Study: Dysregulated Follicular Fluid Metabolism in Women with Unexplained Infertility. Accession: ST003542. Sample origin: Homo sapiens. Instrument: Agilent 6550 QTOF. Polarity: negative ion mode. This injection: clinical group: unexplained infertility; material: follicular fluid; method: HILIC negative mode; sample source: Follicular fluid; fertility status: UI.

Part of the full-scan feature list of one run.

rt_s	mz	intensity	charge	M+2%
354	123.8991	2.1e3	-	-
355	128.0075	3.1e3	-	-
359	309.1142	2.4e3	-	-
361	130.9907	1.9e3	-	-
364	397.1662	1.0e4	1	-
364	188.9790	2.3e3	-	-
366	277.0686	2.3e3	-	-
370	367.1004	1.9e4	1	5
370	366.1039	5.2e3	-	-
382	124.9885	7.0e3	-	-
382	317.0894	5.2e3	-	-
385	215.0291	2.6e4	1	34
385	399.1083	4.6e3	1	-
385	388.1256	3.5e3	-	-
385	453.1001	1.7e3	-	-
387	265.0524	1.1e5	-	-
390	111.0060	3.7e4	-	-
390	173.0057	1.8e4	1	-
390	603.3121	2.5e3	1	-
393	169.0109	3.2e4	-	-
393	134.8914	9.5e3	-	-
393	485.1076	7.3e3	-	-
393	282.0358	3.2e3	-	-
393	162.0164	3.2e3	-	-
393	631.3425	2.5e3	1	-
393	146.0217	2.2e3	-	-
393	459.1622	2.1e3	-	-
395	133.0110	8.2e3	-	-
395	125.0215	8.0e3	-	-
395	369.0247	7.2e3	-	-
395	571.4895	3.1e3	-	-
395	190.0110	2.6e3	-	-
395	484.1107	1.8e3	-	-
398	266.0554	1.0e4	1	-
398	180.0627	4.8e3	-	-
398	124.0053	4.4e3	-	-
398	153.0162	1.9e3	-	-
403	326.0247	4.2e3	-	-
403	170.0141	2.9e3	-	-
403	112.0094	2.5e3	-	-
403	486.1088	1.8e3	1	-
405	599.5204	2.6e3	1	-
405	254.0407	2.5e3	-	-
408	169.8304	1.9e3	-	-
410	115.0006	2.4e3	-	-
413	136.8885	3.5e3	-	-
419	377.0802	2.3e4	1	33
421	275.0576	2.2e3	-	-
421	341.1039	2.0e3	-	-
429	116.0691	2.1e3	-	-
432	619.2800	4.7e3	1	-
432	293.1732	3.9e3	1	-
432	325.1787	3.4e3	-	-
435	145.0586	7.9e4	1	-
435	309.1685	2.2e3	-	-
435	242.0755	1.9e3	-	-
437	127.0483	1.2e4	-	-
437	128.0326	6.3e3	-	-
437	311.1634	3.2e3	-	-
437	109.0367	2.1e3	-	-
437	595.2814	1.8e3	-	-
440	237.0872	4.3e4	1	4
440	265.1430	1.1e4	1	-
446	339.1939	3.0e3	-	-
451	153.8649	3.0e3	-	-
454	131.0797	7.3e3	-	-
454	174.0843	2.9e3	-	-
462	710.0929	2.1e3	-	-
462	155.8619	2.1e3	-	-
476	708.0798	3.5e3	-	-
481	134.8622	8.7e3	-	-
484	359.0977	1.8e3	-	-
493	132.8647	8.3e3	-	-
497	616.0543	2.1e3	1	-
501	259.8113	3.0e3	-	-
501	154.0584	2.5e3	-	-
503	136.8597	3.8e3	-	-
517	709.0819	1.9e3	-	-
520	168.0265	2.5e3	-	-
537	187.0378	7.0e3	-	-
537	226.9640	4.2e3	1	47
541	221.0079	1.0e4	1	-
541	148.9881	2.2e3	-	-
541	304.9401	1.9e3	-	-
541	186.0408	1.8e3	-	-
544	286.9302	2.6e3	-	-
554	257.8143	8.5e3	-	-
574	400.1905	2.3e3	-	-
577	649.0633	1.8e3	-	-
580	417.0663	1.2e4	-	-
584	400.9951	1.8e3	1	-
585	441.1908	8.0e3	-	-
585	799.1212	6.6e3	-	-
585	353.1388	5.8e3	1	-
588	210.9690	3.6e3	-	-
588	365.2400	3.4e3	-	-
588	297.0224	3.3e3	-	-
588	257.9197	2.4e3	-	-
588	119.0142	1.9e3	-	-
588	128.8889	1.8e3	-	-
591	393.2712	7.7e3	-	-
591	421.0906	4.2e3	-	-
591	327.0109	2.9e3	-	-
591	420.0940	2.2e3	-	-
591	412.1073	2.0e3	-	-
591	172.9542	2.0e3	-	-
591	251.0329	1.8e3	-	-
594	413.1046	8.0e3	1	17
594	208.9302	3.8e3	-	-
594	800.1239	3.4e3	-	-
594	154.9437	3.4e3	-	-
594	232.9199	3.0e3	-	-
594	144.8662	2.9e3	-	-
594	395.2690	2.8e3	1	-
594	177.0194	2.7e3	-	-
594	395.0937	2.7e3	-	-
594	141.0633	2.5e3	-	-
594	210.9274	2.4e3	-	-
594	330.9129	2.1e3	1	58
595	377.0806	5.4e3	1	31
595	253.0157	4.0e3	-	-
595	195.0299	3.5e3	-	-
595	195.0455	3.2e3	-	-
595	198.9500	1.9e3	-	-
595	234.9153	1.9e3	-	-
595	400.1233	1.8e3	-	-
596	325.0127	7.6e3	-	-
596	296.0751	4.6e3	1	-
596	146.8630	2.9e3	-	-
596	431.1135	2.2e3	-	-
596	329.0862	2.1e3	-	-
596	394.2746	2.1e3	-	-
597	258.9161	8.7e3	-	-
597	356.9887	2.2e3	-	-
597	130.8859	2.2e3	-	-
600	359.0958	2.6e3	1	-
600	331.1019	2.5e3	-	-
603	167.0173	2.6e3	-	-
608	134.0437	3.5e3	-	-
608	435.0760	2.5e3	-	-
611	487.0564	1.9e3	2	-
613	517.0546	4.2e3	2	-
613	418.0697	3.3e3	-	-
613	515.0553	2.5e3	2	-
620	464.0587	8.6e3	-	-
620	373.0771	5.5e3	-	-
627	451.0694	1.9e3	-	-
628	464.5604	4.9e3	-	-
634	486.0534	6.7e3	2	-
641	509.5539	2.0e3	-	-
641	495.0593	1.7e3	-	-
648	137.0310	1.8e3	-	-
649	508.0482	2.1e4	1	4
660	508.5498	1.3e4	-	-
660	465.0619	2.2e3	-	-
660	212.9650	2.1e3	-	-
672	236.9111	2.1e3	-	-
682	128.0321	1.4e4	1	-
685	257.8141	1.4e4	-	-
691	174.9506	4.6e3	-	-
697	359.0969	2.0e3	-	-
706	159.8414	6.0e3	-	-
709	161.8384	7.1e3	-	-
714	223.8347	3.2e3	-	-
718	259.8109	5.2e3	-	-
719	255.8171	1.5e4	-	-
725	163.8355	4.0e3	-	-
727	221.8378	1.3e4	-	-
738	219.8409	2.0e4	-	-
738	184.8722	2.4e3	-	-
740	167.0177	3.5e5	1	-
740	335.0433	2.9e3	-	-
741	197.8036	4.8e4	-	-
741	124.0121	3.5e3	-	-
749	199.8006	2.3e4	-	-
754	164.8323	3.2e4	-	-
754	201.7976	5.2e3	-	-
759	195.8068	4.0e4	-	-
761	160.8385	1.2e5	-	-
764	193.8112	2.8e3	-	-
766	162.8355	1.1e5	-	-
775	158.8429	6.2e3	-	-
785	166.8293	3.4e3	-	-
786	220.8407	1.7e3	-	-
807	191.0519	9.0e3	1	-
810	135.0265	3.0e3	-	-
824	179.0516	2.4e3	-	-
879	146.0414	2.1e3	-	-
909	165.0358	2.2e3	-	-
913	195.0445	7.2e3	1	-
954	172.8362	1.9e3	-	-
963	133.0097	2.4e3	-	-
977	173.0416	4.0e3	-	-
993	731.0179	2.7e3	1	-
994	783.3767	1.9e3	-	-
998	153.8648	2.6e3	-	-
998	697.4550	2.1e3	1	104
998	186.0728	1.9e3	-	-
1001	725.4877	5.1e3	1	-
1001	711.4728	3.3e3	-	-
1001	701.4627	1.8e3	-	-
1001	331.0950	1.8e3	-	-
1003	581.4249	4.1e3	1	39
1003	409.3043	2.7e3	-	-
1004	464.0588	1.1e4	2	-
1004	486.0534	8.9e3	2	-
1004	527.3291	4.3e3	1	-
1006	508.0483	2.9e4	2	-
1006	499.3559	6.4e3	1	-
1006	535.3318	3.5e3	1	46
1006	525.3707	2.1e3	-	-
1006	521.3151	1.9e3	-	-
1006	561.3462	1.8e3	-	-
1010	255.2277	6.2e3	1	-
1010	517.0535	5.4e3	2	-
1010	281.2435	2.4e3	-	-
1010	457.3092	2.3e3	-	-
1010	485.3407	2.3e3	-	-
1010	487.0544	2.3e3	-	-
1012	283.2591	9.0e3	1	-
1012	495.0565	2.4e3	2	-
1014	963.0472	1.9e3	-	-
1014	989.0459	1.8e3	-	-
1014	953.0398	1.8e3	-	-
1015	995.0506	2.4e3	1	81
1015	979.0489	2.0e3	-	-
1015	951.0399	2.0e3	-	-
1015	935.0447	2.0e3	-	-
1015	959.0420	1.9e3	1	96
1015	911.0353	1.9e3	-	-
1015	971.0449	1.9e3	1	-
1015	991.0524	1.9e3	1	99
1015	967.0428	1.8e3	-	-
1015	937.0359	1.8e3	1	90
1015	915.0325	1.8e3	-	-
1015	999.0516	1.8e3	-	-
1015	941.0421	1.8e3	-	-
1016	973.0469	2.1e3	-	-
1016	947.0370	1.9e3	-	-
1016	933.0344	1.9e3	1	87
1016	451.0681	1.9e3	-	-
1016	917.0368	1.8e3	-	-
1016	955.0438	1.8e3	-	-
1016	949.0407	1.8e3	-	-
1016	903.0346	1.8e3	-	-
1016	943.0360	1.7e3	-	-
1019	442.0644	1.7e3	-	-
1022	599.5206	1.5e4	1	39
1025	627.5508	4.2e3	1	43
1027	291.0261	1.8e3	-	-
1030	421.2201	5.1e3	1	-
1030	389.1102	1.9e3	-	-
1030	236.1003	1.8e3	-	-
1033	309.1685	1.0e4	1	-
1033	353.1946	5.5e3	1	-
1033	242.1715	2.0e3	-	-
1036	311.1636	1.7e4	1	7
1036	325.1789	1.7e4	1	-
1036	666.0498	6.7e3	1	-
1036	381.2262	2.9e3	-	-
1036	397.2194	2.5e3	-	-
1038	265.1433	4.9e4	1	5
1038	293.1738	2.1e4	1	5
1038	339.1942	1.2e4	1	-
1038	473.2757	1.0e4	1	8
1038	297.1477	4.9e3	1	-
1038	337.2001	4.8e3	1	-
1038	331.1002	3.3e3	-	-
1038	489.2703	2.2e3	-	-
1038	126.9015	2.1e3	-	-
1042	317.0885	4.9e3	1	-
1042	669.4485	1.8e3	1	-
1044	321.2054	1.9e3	-	-
1049	827.1147	2.3e3	1	-
1057	208.9304	4.1e3	-	-
1057	194.9019	2.7e3	-	-
1057	233.9202	1.9e3	-	-
1060	232.9202	1.2e4	-	-
1060	234.9167	4.5e3	-	-
1060	286.9069	3.0e3	-	-
1060	115.9176	2.6e3	-	-
1060	210.9276	2.3e3	-	-
1060	292.8864	2.3e3	-	-
1060	288.9035	1.8e3	-	-
1062	154.9440	3.5e3	-	-
1062	172.9541	2.8e3	-	-
1065	708.0805	6.3e3	1	27
1070	169.8306	3.5e3	-	-
1073	800.1252	6.9e3	1	-
1073	167.8330	2.6e3	-	-
1075	616.0540	2.3e3	-	-
1075	171.8277	2.0e3	-	-
1076	116.9258	8.0e3	-	-
1081	135.8918	2.0e3	-	-
1084	799.1225	1.3e4	-	-
1086	134.8915	1.6e4	-	-
1087	142.9697	2.1e3	-	-
1091	140.9727	2.3e3	-	-
1098	136.8887	6.0e3	-	-
1116	331.0938	2.4e3	-	-
1123	394.2753	6.5e3	-	-
1123	238.0467	2.1e3	-	-
1124	326.0251	6.9e3	-	-
1129	282.0360	4.9e3	1	-
1134	123.8989	1.8e3	-	-
1137	307.0308	1.7e3	-	-
1146	162.0162	2.9e3	-	-
1147	254.0412	4.0e3	-	-
1158	367.2382	5.2e3	-	-
1163	190.0109	2.5e3	-	-
1163	371.1001	2.1e3	-	-
1167	393.2723	2.9e4	-	-
1194	366.2443	3.2e3	-	-
1205	365.2410	1.4e4	-	-
1208	331.0895	2.3e3	-	-
1211	395.2696	9.8e3	-	-
1227	414.1394	2.5e3	-	-
1238	368.9752	2.3e3	-	-
1238	482.9841	2.2e3	-	-
1238	390.9791	2.0e3	-	-
1238	400.9835	2.0e3	-	-
1241	350.9833	3.8e3	-	-
1241	388.9803	3.5e3	-	-
1241	452.9913	1.9e3	-	-
1241	382.9903	1.9e3	-	-
1241	328.9812	1.8e3	-	-
1243	338.9844	2.4e3	-	-
1243	318.9785	2.3e3	-	-
1243	242.9824	2.2e3	-	-
1243	420.9860	2.1e3	-	-
1243	464.9910	1.9e3	-	-
1247	370.9891	3.0e3	-	-
1250	268.9812	2.8e3	-	-
1250	332.9930	2.4e3	-	-
1252	256.9818	2.4e3	-	-
1252	288.9882	2.2e3	-	-
1254	666.0463	3.1e3	-	-
1254	238.9909	2.4e3	-	-
1258	148.9493	2.0e3	-	-
1258	105.9577	1.8e3	-	-
1258	250.9901	1.8e3	-	-
1261	149.9916	1.3e4	-	-
1263	100.9435	2.9e4	-	-
1269	698.9030	3.2e3	-	-
1271	648.9061	2.4e3	-	-
1273	248.9691	3.4e6	1	-
1273	471.9347	5.9e3	-	-
1273	532.9178	2.7e3	-	-
1276	560.8667	3.0e3	-	-
1279	241.0450	2.9e3	-	-
1281	346.8658	2.1e3	-	-
1284	479.3502	3.0e3	1	-
1284	493.3652	2.2e3	-	-
1284	380.9750	1.8e3	-	-
1286	330.9781	1.8e3	-	-
1286	573.3243	1.8e3	-	-
1289	135.9680	1.3e4	-	-
1289	421.2205	1.1e4	1	-
1289	469.2778	4.4e3	-	-
1289	180.9860	3.2e3	-	-
1289	529.2973	3.1e3	-	-
1289	230.9831	2.8e3	-	-
1289	513.3025	2.5e3	-	-
1289	196.9813	2.2e3	-	-
1294	337.2004	2.9e4	1	-
1294	381.2263	1.7e4	1	-
1294	251.0158	1.4e4	-	-
1294	441.2465	1.1e4	1	-
1294	321.2055	1.1e4	1	-
1294	425.2521	1.0e4	-	-
1294	485.2723	5.5e3	-	-
1294	280.9802	2.6e3	-	-
1294	192.9860	2.0e3	-	-
1297	293.1750	1.5e5	1	5
1297	309.1696	8.0e4	1	-
1297	353.1959	4.9e4	1	7
1297	397.2210	2.2e4	1	6
1297	489.2710	3.0e3	1	-
1297	351.1331	2.8e3	-	-
1297	279.1586	2.2e3	-	-
1300	265.1444	4.7e5	1	4
1300	323.1018	9.0e3	1	-
1300	130.9901	2.7e3	-	-
1300	118.9896	2.1e3	-	-
1300	339.0755	2.1e3	-	-
1306	325.1800	2.4e5	1	4
1306	465.2986	1.9e4	1	9
1306	383.1373	9.3e3	1	37
1306	170.9850	2.3e3	-	-
1306	399.1121	2.2e3	-	-
1306	575.4286	1.9e3	-	-
1307	279.1226	2.2e3	-	-
1310	311.1646	2.6e5	1	4
1310	385.0975	2.8e3	-	-
1310	161.0069	2.4e3	-	-
1310	328.1800	1.8e3	-	-
1313	369.1218	9.6e3	1	38
1316	152.9850	3.7e3	-	-
1316	323.1631	2.3e3	-	-
1318	297.1487	8.3e4	1	5
